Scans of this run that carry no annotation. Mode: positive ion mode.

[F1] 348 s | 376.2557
strong (>30%): 145.077 119.058
medium (5-30%): 159.095 374.296 190.101 117.041 86.027 146.077 204.158 376.256 130.975 202.105 187.128 120.058 133.075 230.138 245.047
weak (<5%): 148.989 121.072

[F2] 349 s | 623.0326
strong (>30%): 540.004 623.032 477.987 558.015
medium (5-30%): 455.983 475.990 393.964 413.970 415.967 331.943 351.953 541.007 289.931 457.982 353.945 269.923
weak (<5%): 287.936 373.957 329.948 125.964 291.928 290.916 333.940 395.962 478.982

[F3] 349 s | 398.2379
strong (>30%): 398.237 311.283
medium (5-30%): 396.232 283.255

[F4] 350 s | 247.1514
strong (>30%): 124.060 120.054
medium (5-30%): 154.050 148.063 165.089 172.091 189.099 125.059

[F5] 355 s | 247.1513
strong (>30%): 124.060
medium (5-30%): 148.063 154.050 120.054 98.029 107.032 83.028

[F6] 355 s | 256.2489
strong (>30%): 256.249
medium (5-30%): 102.061 88.044
weak (<5%): 116.080 172.150 74.027 229.045 211.032 167.002 212.220 155.036 111.050 130.096

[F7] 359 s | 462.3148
strong (>30%): 462.315
medium (5-30%): 350.185 459.350
weak (<5%): 351.195 352.204 333.155

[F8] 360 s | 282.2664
strong (>30%): 83.053 135.091 100.045 282.266 97.071 95.055 121.073 93.039 149.109 107.057 69.035 114.063 240.253 111.052 97.034 81.038 109.072 79.021
medium (5-30%): 125.070 163.126 86.027 142.098 265.241 247.229 128.080 177.141 184.148 153.104

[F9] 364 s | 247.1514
strong (>30%): 124.060 148.063
medium (5-30%): 120.054 154.050 165.090 125.064 98.031 107.031 189.098

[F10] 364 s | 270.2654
strong (>30%): 270.265
medium (5-30%): 102.063 254.238

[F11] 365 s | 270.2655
strong (>30%): 270.265
medium (5-30%): 88.043
weak (<5%): 74.027 254.232 102.059 200.176 214.202

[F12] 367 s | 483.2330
strong (>30%): 483.232 142.915
medium (5-30%): 481.256 329.231 480.351 341.290

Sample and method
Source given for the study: Skin microbe isolates
Acquired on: impact HD
Sample: setting: human skin isolate; extract: SPE HLB, 100% MeOH elution; material: culture extract of skin isolate; medium: TSB
Title: Human Skin Microbiome Isolates
